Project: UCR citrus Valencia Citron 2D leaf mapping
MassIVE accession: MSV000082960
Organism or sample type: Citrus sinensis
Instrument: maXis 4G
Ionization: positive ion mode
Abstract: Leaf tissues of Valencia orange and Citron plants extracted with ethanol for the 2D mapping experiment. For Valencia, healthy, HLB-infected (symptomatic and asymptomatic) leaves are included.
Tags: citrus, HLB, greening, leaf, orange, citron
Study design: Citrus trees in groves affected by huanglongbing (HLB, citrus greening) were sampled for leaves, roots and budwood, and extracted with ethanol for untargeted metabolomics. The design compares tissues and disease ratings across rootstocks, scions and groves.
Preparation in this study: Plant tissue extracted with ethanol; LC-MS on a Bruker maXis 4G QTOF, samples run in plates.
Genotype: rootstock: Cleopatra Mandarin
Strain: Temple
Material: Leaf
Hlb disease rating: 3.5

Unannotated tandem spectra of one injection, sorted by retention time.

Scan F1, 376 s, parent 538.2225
280.0941 [5] 280.1301 [100] 281.0775 [15] 281.1317 [20] 299.0894 [5]

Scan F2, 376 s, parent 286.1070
177.0108 [5] 200.9327 [8] 216.9358 [6] 220.9376 [4] 229.0647 [5] 240.9399 [10] 242.0802 [7] 243.0862 [12] 244.9349 [5] 270.0716 [14]
271.0812 [28] 274.0790 [10] 278.9557 [4] 286.1077 [100]

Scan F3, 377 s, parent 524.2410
267.0973 [61] 268.1016 [5] 280.1288 [100] 281.0829 [16] 281.1309 [24] 299.0883 [9]

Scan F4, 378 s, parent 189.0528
103.0501 [8] 117.0677 [9] 131.0492 [76] 133.0443 [5] 134.9391 [11] 143.0178 [8] 145.0636 [15] 154.0342 [5] 170.9610 [7] 175.0628 [9]
178.0906 [9] 185.0418 [7] 189.0558 [100]

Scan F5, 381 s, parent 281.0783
124.0088 [11] 158.0466 [11] 193.9309 [12] 199.0116 [12] 219.1697 [12] 224.8627 [12] 235.0455 [10] 250.9769 [11] 264.1379 [14] 269.9275 [13]
270.9199 [12] 275.0262 [14] 277.0848 [13] 281.0779 [100]

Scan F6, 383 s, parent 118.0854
96.9957 [12] 118.0851 [100]

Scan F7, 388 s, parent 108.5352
86.0058 [33] 87.0008 [30] 95.0302 [21] 96.0086 [100] 97.9885 [11] 98.0138 [14]

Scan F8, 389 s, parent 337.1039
143.1041 [11] 216.0500 [10] 218.0622 [9] 227.0987 [9] 229.0967 [10] 265.1240 [11] 272.8718 [13] 294.9128 [13] 305.8897 [14] 312.9352 [13]
331.1771 [9] 335.0461 [14] 335.2134 [16] 337.0991 [100]

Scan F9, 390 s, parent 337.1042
136.1174 [9] 254.1347 [8] 266.9499 [7] 276.8952 [8] 288.1474 [12] 293.1184 [8] 300.9011 [7] 314.3866 [9] 315.9331 [7] 317.2136 [7]
318.1284 [11] 321.9077 [8] 328.9305 [7] 337.1038 [100]

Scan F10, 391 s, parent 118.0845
116.9778 [8] 117.0694 [18] 117.9595 [7] 118.0849 [100] 118.1140 [8]

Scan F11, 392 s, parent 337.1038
121.1013 [8] 157.0836 [7] 177.9797 [7] 241.0681 [8] 261.1475 [7] 272.9019 [9] 280.9061 [7] 297.8972 [10] 317.0911 [8] 317.1870 [10]
321.0295 [10] 335.1595 [9] 335.2326 [8] 337.1027 [100]

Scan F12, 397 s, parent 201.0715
159.9622 [18] 160.0447 [22] 169.0529 [43] 176.9795 [100] 177.0957 [16] 177.9789 [24] 178.0552 [68] 178.2029 [20] 186.0594 [19] 187.0594 [70]
188.0636 [17] 190.0600 [20] 192.0632 [18] 194.9867 [36]

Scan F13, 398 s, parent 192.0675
135.0436 [13] 161.0366 [13] 172.0262 [14] 173.0924 [13] 174.0035 [18] 178.0550 [93] 180.0496 [14] 183.0585 [16] 186.0346 [19] 187.0602 [100]
188.0659 [22] 189.0594 [22] 190.0756 [27] 190.2444 [14]

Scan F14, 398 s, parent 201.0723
140.0278 [8] 145.0437 [9] 149.0228 [10] 151.0537 [7] 156.0430 [8] 157.9993 [7] 169.0567 [21] 176.9780 [47] 177.0211 [7] 178.0556 [100]
185.9636 [8] 187.0295 [7] 187.0600 [33] 192.0669 [23]

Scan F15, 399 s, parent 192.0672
123.1062 [7] 131.0556 [8] 140.1743 [7] 146.0343 [8] 152.9413 [8] 154.0284 [7] 157.0323 [9] 167.9728 [12] 178.0557 [100] 180.0552 [8]
182.0568 [7] 187.0650 [25] 190.0690 [20] 192.0652 [21]

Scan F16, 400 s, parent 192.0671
130.0319 [6] 140.0271 [9] 152.9482 [8] 167.0813 [8] 169.0522 [10] 170.0436 [8] 173.0975 [7] 177.8662 [6] 178.0564 [100] 178.2125 [6]
181.1871 [11] 187.0555 [28] 189.2060 [8] 190.0717 [24]

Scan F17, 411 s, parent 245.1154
146.0284 [6] 155.0415 [5] 165.0190 [7] 175.1092 [8] 189.0487 [17] 199.0726 [13] 200.9502 [6] 203.0628 [9] 216.9049 [8] 220.9410 [7]
222.0829 [6] 229.0774 [5] 242.9374 [9] 245.1127 [100]

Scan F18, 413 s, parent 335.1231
250.9370 [9] 262.9002 [11] 281.3191 [10] 283.1011 [11] 289.9160 [10] 299.2697 [9] 300.0047 [12] 300.0851 [9] 301.0609 [8] 310.0321 [9]
312.9162 [8] 325.0867 [9] 333.1557 [9] 335.1253 [100]

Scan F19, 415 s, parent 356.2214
121.0631 [8] 134.8590 [6] 135.0426 [100] 194.0829 [17] 218.0641 [6] 241.0871 [6] 271.0956 [6] 284.0517 [16] 298.0426 [8] 313.1399 [6]
339.1140 [10] 349.0510 [8] 354.1354 [47] 356.2220 [77]

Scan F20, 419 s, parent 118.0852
117.0613 [5] 117.8478 [4] 118.0850 [100] 118.1192 [6] 118.1427 [4]

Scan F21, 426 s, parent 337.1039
136.9881 [12] 180.9251 [13] 195.1163 [18] 229.0879 [13] 259.1597 [11] 283.0764 [26] 287.0750 [15] 294.9137 [14] 299.1111 [14] 300.9017 [12]
307.9227 [12] 308.9064 [18] 335.1231 [65] 337.1034 [100]

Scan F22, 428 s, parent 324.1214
95.0829 [5] 188.0798 [5] 235.0844 [5] 240.0625 [5] 252.0960 [6] 271.1006 [9] 281.0798 [17] 285.1065 [5] 289.9165 [6] 292.9008 [6]
294.0702 [27] 308.0980 [6] 322.1357 [6] 324.1179 [100]

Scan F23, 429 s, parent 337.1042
115.0511 [8] 137.0180 [6] 290.8931 [14] 294.9151 [7] 296.9167 [7] 301.8986 [9] 308.9319 [8] 311.9205 [7] 312.0316 [6] 312.9092 [9]
312.9306 [8] 335.0711 [11] 335.1240 [19] 337.1027 [100]

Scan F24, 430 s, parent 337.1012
90.9738 [8] 175.1520 [8] 270.0660 [11] 282.2026 [13] 290.8964 [18] 306.8746 [8] 310.1085 [9] 311.3882 [9] 312.8983 [11] 316.8953 [9]
317.9301 [9] 330.9211 [17] 335.1260 [16] 337.1048 [100]

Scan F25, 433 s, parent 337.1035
176.9802 [8] 199.0520 [10] 254.9407 [7] 255.0664 [7] 288.9225 [7] 297.8929 [8] 308.9047 [19] 312.9284 [12] 314.6759 [14] 323.6889 [16]
325.1720 [10] 332.9310 [7] 335.1307 [23] 337.1049 [100]

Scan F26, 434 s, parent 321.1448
120.9862 [9] 177.1681 [8] 195.0449 [11] 204.0777 [9] 232.9337 [11] 239.9325 [10] 254.0564 [9] 294.0729 [15] 299.0795 [11] 300.0385 [12]
306.1828 [10] 309.0822 [9] 319.2222 [11] 321.1462 [100]

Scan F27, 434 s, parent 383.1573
95.0839 [12] 134.0590 [100] 152.0730 [14] 169.0981 [11] 218.1161 [65] 219.1251 [14] 239.1338 [14] 263.0580 [10] 289.1638 [13] 314.1824 [30]
321.1418 [11] 345.0650 [11] 379.0661 [11] 383.1592 [60]

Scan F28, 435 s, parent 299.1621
131.0454 [8] 159.0440 [8] 187.0050 [5] 187.0379 [92] 188.0433 [21] 201.0538 [4] 225.0977 [5] 242.9124 [4] 243.1006 [44] 244.1063 [5]
299.1646 [100]

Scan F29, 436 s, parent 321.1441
133.0957 [11] 171.9563 [14] 188.7840 [10] 198.9613 [11] 214.9223 [10] 229.0768 [12] 238.0713 [9] 239.9291 [9] 249.1459 [12] 250.9382 [10]
277.9176 [10] 294.0703 [25] 309.0997 [19] 321.1472 [100]

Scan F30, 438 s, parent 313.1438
121.1002 [11] 149.0550 [18] 217.0571 [14] 222.9098 [10] 232.9022 [11] 249.9438 [11] 256.8674 [14] 257.0765 [42] 278.9185 [12] 289.9145 [11]
294.2354 [12] 299.9037 [10] 306.9428 [10] 313.1414 [100]

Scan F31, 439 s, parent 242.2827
85.0988 [14] 115.0556 [9] 117.0013 [10] 125.9829 [12] 155.1041 [8] 176.0708 [10] 182.1890 [8] 183.1509 [12] 189.0499 [13] 200.1112 [8]
203.0098 [8] 211.1109 [10] 230.9313 [12] 242.2805 [100]

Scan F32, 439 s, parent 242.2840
81.0690 [2] 86.0997 [3] 113.9431 [2] 131.0481 [6] 150.9586 [2] 173.0582 [2] 183.0748 [3] 189.0512 [11] 212.9156 [3] 217.0489 [2]
223.0651 [3] 229.9434 [2] 239.9356 [3] 242.2823 [100]

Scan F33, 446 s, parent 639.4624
81.0287 [18] 164.1478 [6] 243.1704 [20] 329.2424 [6] 331.2227 [100] 332.2282 [10] 334.3076 [6] 359.8679 [7] 438.7906 [6] 472.1506 [7]
503.4262 [7] 515.8981 [6] 530.8068 [6] 534.4761 [6]

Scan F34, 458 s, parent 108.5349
82.0638 [83] 87.0008 [100] 95.0104 [60] 95.0254 [83] 96.0109 [87] 105.0308 [80]

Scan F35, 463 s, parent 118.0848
104.5295 [13] 118.0850 [100]

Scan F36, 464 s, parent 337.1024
98.9835 [15] 136.9314 [11] 187.1115 [10] 194.9052 [13] 208.9768 [12] 230.8994 [11] 260.0765 [18] 279.1156 [13] 294.9330 [14] 309.9026 [11]
315.0795 [10] 317.9311 [16] 331.8921 [15] 337.1038 [100]

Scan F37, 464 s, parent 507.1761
163.1498 [3] 216.9184 [4] 256.9444 [3] 265.0802 [47] 266.0840 [9] 267.0845 [3] 507.1785 [100]

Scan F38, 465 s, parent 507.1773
256.9470 [2] 265.0818 [39] 266.0829 [6] 266.1497 [2] 507.1764 [100]

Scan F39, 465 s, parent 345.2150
81.0292 [3] 120.9663 [23] 233.0916 [58] 243.1667 [5] 251.1042 [5] 283.0978 [4] 284.9906 [3] 300.0492 [3] 314.9079 [3] 315.0769 [5]
324.9270 [3] 334.1879 [3] 343.2218 [4] 345.2159 [100]

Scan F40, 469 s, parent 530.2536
189.0542 [55] 190.0550 [8] 191.0576 [10] 203.0607 [9] 283.1298 [9] 319.0324 [8] 395.8387 [9] 444.4110 [8] 448.8238 [8] 453.3448 [8]
485.1943 [100] 486.1917 [14] 489.8907 [9] 530.2500 [16]

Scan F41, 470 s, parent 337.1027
98.9815 [16] 127.0070 [8] 154.9409 [8] 167.0216 [8] 172.9518 [8] 194.9535 [8] 208.0985 [11] 297.3667 [10] 300.1192 [13] 303.9160 [8]
308.0852 [12] 308.9012 [8] 315.3667 [8] 337.1038 [100]

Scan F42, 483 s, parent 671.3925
243.1710 [16] 345.2385 [49] 346.2420 [16] 349.1393 [100] 350.1444 [19]

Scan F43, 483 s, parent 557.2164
175.0403 [6] 187.0391 [6] 203.0359 [5] 203.0697 [63] 204.0707 [15] 215.0315 [8] 245.0798 [100] 246.0835 [16] 257.0798 [45] 258.0811 [10]
313.1431 [86] 314.1489 [11]

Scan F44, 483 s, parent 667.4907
81.0303 [12] 125.0574 [14] 163.1458 [7] 183.0982 [5] 243.1708 [19] 244.1747 [8] 261.1731 [5] 277.9830 [5] 327.1667 [7] 337.0889 [5]
338.1032 [6] 345.2395 [100] 346.2396 [32] 349.1389 [84]

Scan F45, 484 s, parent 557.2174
175.0395 [18] 187.0327 [14] 188.0439 [6] 203.0692 [68] 204.0709 [10] 215.0326 [9] 245.0792 [100] 246.0819 [9] 257.0789 [54] 259.0885 [7]
313.1438 [72] 314.1474 [7] 327.1520 [7] 489.1553 [12]

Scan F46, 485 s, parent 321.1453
98.9574 [5] 98.9824 [10] 176.0446 [4] 195.0916 [5] 241.9419 [6] 247.2513 [5] 248.1443 [4] 253.0830 [5] 276.8998 [5] 283.9187 [5]
297.0407 [5] 300.8839 [5] 316.0995 [5] 321.1443 [100]

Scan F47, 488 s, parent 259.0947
189.0500 [9] 200.9233 [4] 201.0475 [7] 201.0905 [4] 214.0546 [4] 217.0485 [12] 227.0708 [19] 229.0471 [32] 229.1730 [5] 230.0358 [3]
234.9414 [9] 241.0916 [5] 252.9463 [9] 259.0962 [100]

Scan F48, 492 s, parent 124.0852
84.9579 [12] 90.0190 [8] 102.9712 [5] 109.8979 [7] 124.0863 [100]

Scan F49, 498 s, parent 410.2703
119.0875 [8] 121.0277 [12] 161.1288 [8] 180.0630 [78] 229.0862 [7] 332.8562 [9] 343.1902 [8] 351.3786 [10] 359.8678 [12] 370.8836 [14]
388.8921 [28] 389.8438 [8] 389.8937 [10] 410.2677 [100]

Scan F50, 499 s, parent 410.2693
107.0504 [11] 121.0266 [24] 180.0625 [32] 286.3569 [7] 292.9035 [8] 332.8979 [9] 349.1450 [12] 367.3595 [7] 368.8842 [10] 370.8706 [16]
388.8894 [17] 389.8896 [7] 406.8974 [8] 410.2665 [100]

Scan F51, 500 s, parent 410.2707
86.0218 [27] 121.0277 [14] 137.0911 [10] 180.0624 [100] 264.8933 [11] 312.8907 [16] 315.8679 [11] 349.1445 [12] 362.8530 [12] 370.8798 [21]
372.8324 [12] 388.8908 [13] 406.8994 [10] 410.2684 [97]

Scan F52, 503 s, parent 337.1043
197.9657 [11] 199.1524 [12] 241.0187 [10] 276.9115 [8] 291.1097 [9] 291.2036 [14] 294.8967 [8] 298.8848 [8] 303.0493 [9] 303.9026 [10]
309.0039 [8] 314.9193 [9] 316.1089 [8] 337.1044 [100]

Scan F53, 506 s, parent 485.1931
130.0998 [17] 131.0491 [23] 189.0534 [74] 190.0599 [23] 203.0712 [47] 215.0678 [20] 229.0890 [27] 243.1116 [22] 255.0981 [18] 309.1515 [32]
358.1446 [19] 363.0848 [35] 396.8489 [22] 485.1995 [100]

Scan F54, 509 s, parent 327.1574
192.8837 [8] 196.0606 [10] 209.8957 [14] 224.9113 [11] 239.0641 [16] 244.8722 [8] 253.0828 [17] 259.0989 [20] 271.0955 [47] 295.0728 [9]
297.1137 [10] 303.0987 [10] 315.1841 [12] 327.1600 [100]

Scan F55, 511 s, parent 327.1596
199.0725 [15] 227.0712 [14] 240.0184 [8] 253.9014 [10] 255.0620 [11] 259.1069 [15] 271.0955 [12] 281.9158 [9] 285.1611 [12] 289.9125 [16]
297.1102 [22] 300.9313 [9] 315.1376 [10] 327.1567 [100]

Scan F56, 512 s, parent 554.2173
258.0417 [3] 258.0790 [4] 268.0567 [5] 308.0903 [3] 310.1053 [20] 311.1185 [3] 338.1003 [28] 339.1084 [5] 341.8959 [3] 379.2676 [3]
481.1501 [3] 487.7926 [3] 536.1984 [5] 554.2162 [100]

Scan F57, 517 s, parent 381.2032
135.1183 [23] 186.8765 [16] 218.0522 [16] 223.0373 [14] 250.9239 [15] 259.0955 [45] 274.1112 [18] 297.1116 [19] 329.4095 [13] 339.1543 [27]
339.2036 [14] 340.1656 [13] 344.0215 [16] 381.2085 [100]

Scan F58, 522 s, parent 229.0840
121.1023 [4] 131.0495 [7] 159.0403 [6] 175.0362 [21] 176.0407 [5] 187.0345 [6] 187.0776 [7] 189.0586 [4] 194.0515 [4] 201.0502 [4]
211.0783 [4] 213.0551 [6] 214.0564 [10] 229.0854 [100]

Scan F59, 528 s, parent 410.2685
121.0268 [63] 136.0459 [5] 164.0671 [5] 180.0293 [4] 180.0626 [33] 246.1130 [4] 307.8430 [4] 325.0707 [4] 332.8871 [4] 345.3860 [3]
364.8373 [4] 364.9256 [3] 366.1474 [4] 410.2671 [100]

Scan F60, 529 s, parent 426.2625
229.0874 [4] 257.0766 [4] 283.0945 [5] 313.1470 [4] 325.1454 [12] 339.1623 [6] 381.2053 [100] 382.2085 [30] 383.2141 [4]

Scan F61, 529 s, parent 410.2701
89.0587 [7] 121.0274 [68] 164.0707 [14] 180.0635 [38] 181.0677 [10] 227.1794 [8] 237.2240 [7] 320.8745 [7] 322.0378 [7] 368.8882 [8]
381.9067 [8] 388.9000 [8] 399.3540 [7] 410.2677 [100]

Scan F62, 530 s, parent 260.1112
189.0523 [100] 205.0479 [95] 213.0510 [55] 217.0445 [80] 219.0873 [42] 221.0326 [50] 228.0801 [49] 229.0436 [92] 230.0495 [57] 236.0789 [42]
237.0892 [91] 248.8437 [47] 253.9594 [67] 258.1056 [64]

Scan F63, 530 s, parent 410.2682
107.0505 [7] 120.9179 [9] 121.0257 [47] 122.0312 [15] 123.0385 [7] 180.0623 [24] 203.0345 [8] 230.9356 [9] 335.2109 [7] 342.2082 [8]
365.1452 [8] 388.8919 [17] 399.3557 [7] 410.2669 [100]

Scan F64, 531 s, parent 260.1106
138.0349 [27] 189.0565 [40] 203.0311 [27] 205.0469 [91] 213.0449 [26] 227.0631 [30] 228.0870 [33] 229.0491 [100] 230.9380 [26] 234.0547 [42]
244.0470 [36] 244.0700 [27] 253.9473 [48] 258.1043 [36]

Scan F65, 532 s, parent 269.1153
183.0003 [14] 198.9431 [12] 200.0590 [12] 212.0725 [12] 219.0773 [29] 221.0717 [12] 224.1523 [15] 228.0899 [100] 237.0438 [13] 237.0990 [54]
247.0350 [13] 259.1331 [11] 260.1117 [17] 261.1178 [11]

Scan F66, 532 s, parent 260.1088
185.0602 [40] 201.0491 [72] 201.9461 [51] 203.0324 [54] 203.0658 [47] 214.0557 [42] 217.0506 [98] 219.0869 [46] 226.0618 [60] 227.0731 [66]
228.0833 [75] 229.0498 [100] 249.1067 [70] 253.9487 [56]

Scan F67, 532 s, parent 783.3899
403.1324 [4] 403.1873 [100] 404.1896 [29] 405.1924 [12]

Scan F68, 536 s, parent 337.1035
213.9187 [11] 222.9751 [10] 229.0420 [10] 247.0986 [9] 253.9520 [9] 280.9260 [9] 287.9306 [10] 301.8994 [10] 306.9038 [9] 312.1928 [10]
315.0668 [9] 323.8836 [11] 326.2247 [10] 337.0994 [100]

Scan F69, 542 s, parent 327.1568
85.0666 [10] 196.1593 [13] 219.9541 [12] 241.0454 [12] 242.0538 [11] 259.1000 [18] 269.0836 [17] 271.0963 [54] 279.8624 [11] 285.1024 [13]
302.8859 [14] 303.1486 [15] 319.9045 [12] 327.1604 [100]

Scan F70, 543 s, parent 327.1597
217.9097 [9] 229.0426 [12] 232.8690 [12] 253.0517 [15] 253.0911 [9] 254.2821 [12] 263.8601 [10] 265.1099 [10] 271.0930 [18] 276.9312 [9]
285.1083 [17] 301.0646 [10] 325.1232 [13] 327.1564 [100]

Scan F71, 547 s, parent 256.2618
195.1011 [13] 196.9017 [11] 205.0506 [14] 219.9367 [9] 223.9164 [14] 227.0456 [13] 229.0454 [11] 232.1514 [11] 233.9346 [13] 234.0993 [9]
234.9302 [13] 243.0694 [11] 252.9431 [24] 256.2655 [100]

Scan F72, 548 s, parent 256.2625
75.0605 [5] 88.0760 [4] 180.0879 [8] 181.1001 [5] 193.0467 [5] 200.9481 [5] 202.0212 [5] 213.9153 [5] 229.0475 [17] 231.9316 [7]
234.9617 [5] 240.9353 [6] 252.9466 [22] 256.2593 [100]

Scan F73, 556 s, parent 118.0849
75.9441 [6] 118.0845 [100]

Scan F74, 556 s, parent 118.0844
94.9421 [4] 107.0169 [5] 118.0860 [100]

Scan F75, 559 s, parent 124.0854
84.9589 [16] 124.0857 [100]

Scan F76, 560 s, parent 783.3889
319.0920 [4] 334.1159 [30] 335.1220 [68] 336.1283 [11] 403.1858 [100] 404.1879 [28]

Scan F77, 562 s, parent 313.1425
127.0952 [4] 149.0578 [4] 183.1180 [4] 203.0353 [4] 214.0296 [4] 215.0311 [7] 215.0657 [7] 252.9238 [4] 257.0735 [21] 258.0835 [4]
268.2106 [5] 271.0938 [8] 297.1033 [11] 313.1437 [100]

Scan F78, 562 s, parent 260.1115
102.9749 [19] 185.0975 [19] 189.0510 [26] 201.0511 [18] 203.0440 [18] 205.0498 [43] 206.0536 [19] 217.0474 [27] 218.0504 [18] 227.0725 [64]
229.0486 [100] 229.0778 [24] 230.0531 [25] 243.0688 [37]

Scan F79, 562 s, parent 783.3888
334.1141 [18] 335.1235 [35] 336.1279 [11] 403.1867 [100] 404.1953 [29] 783.3832 [5]

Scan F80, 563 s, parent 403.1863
234.8540 [5] 273.0558 [4] 309.8687 [4] 319.0941 [8] 334.1190 [35] 335.1238 [62] 336.1252 [18] 349.9520 [5] 356.0581 [5] 362.9887 [4]
370.8771 [4] 372.1743 [4] 375.1591 [5] 403.1874 [100]

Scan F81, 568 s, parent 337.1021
128.1047 [11] 164.0272 [8] 245.1245 [10] 252.9584 [10] 284.8478 [9] 288.0639 [8] 290.8876 [10] 293.8651 [13] 310.8664 [9] 316.8264 [11]
320.2226 [8] 328.8331 [9] 334.9641 [8] 337.1023 [100]

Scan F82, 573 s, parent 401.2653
80.0787 [10] 201.1694 [13] 259.0140 [11] 280.9690 [10] 302.8411 [10] 323.8226 [12] 334.1117 [11] 338.8734 [14] 353.1421 [10] 369.3755 [10]
377.3651 [12] 381.3803 [9] 390.1089 [14] 401.2665 [100]

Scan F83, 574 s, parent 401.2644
84.0917 [8] 215.0239 [13] 284.0251 [9] 307.8888 [9] 319.8826 [10] 320.8821 [8] 329.1620 [9] 335.1288 [11] 356.8683 [9] 359.8528 [11]
361.8473 [14] 376.8506 [9] 389.3546 [10] 401.2650 [100]

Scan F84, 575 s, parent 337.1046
157.9482 [8] 181.8600 [6] 191.0665 [6] 199.0490 [5] 212.0627 [8] 222.8767 [8] 267.8835 [7] 293.6820 [5] 298.0334 [6] 300.0847 [5]
308.9003 [11] 312.9340 [14] 316.1062 [8] 337.1027 [100]

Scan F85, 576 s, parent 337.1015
200.8841 [13] 207.0109 [11] 239.0478 [7] 264.8832 [9] 270.8855 [8] 296.9281 [10] 300.8998 [8] 303.9930 [11] 306.0960 [16] 308.9109 [20]
309.2802 [9] 315.1010 [19] 317.8672 [8] 337.1026 [100]

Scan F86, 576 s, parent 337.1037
220.1014 [9] 227.0769 [10] 230.9367 [10] 232.8489 [12] 296.0761 [21] 297.0998 [10] 299.8922 [19] 306.1030 [11] 308.9097 [14] 315.1039 [22]
327.1222 [11] 335.0166 [13] 335.1504 [11] 337.1048 [100]

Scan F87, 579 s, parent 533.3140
220.1112 [9] 234.1275 [17] 235.1320 [14] 236.1411 [7] 250.1576 [100] 251.1596 [18] 284.1606 [6]

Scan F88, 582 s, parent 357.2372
78.0037 [12] 119.0665 [12] 134.0550 [10] 164.1131 [16] 189.0424 [11] 205.0425 [12] 259.0920 [12] 260.0501 [12] 266.9560 [18] 271.9159 [12]
296.8706 [11] 315.8170 [12] 335.8714 [13] 357.2394 [100]

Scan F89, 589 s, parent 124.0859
115.9582 [5] 124.0858 [100]

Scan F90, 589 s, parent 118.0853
101.0593 [9] 118.0860 [100]

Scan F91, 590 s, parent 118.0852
116.9711 [14] 117.9742 [6] 118.0851 [100]
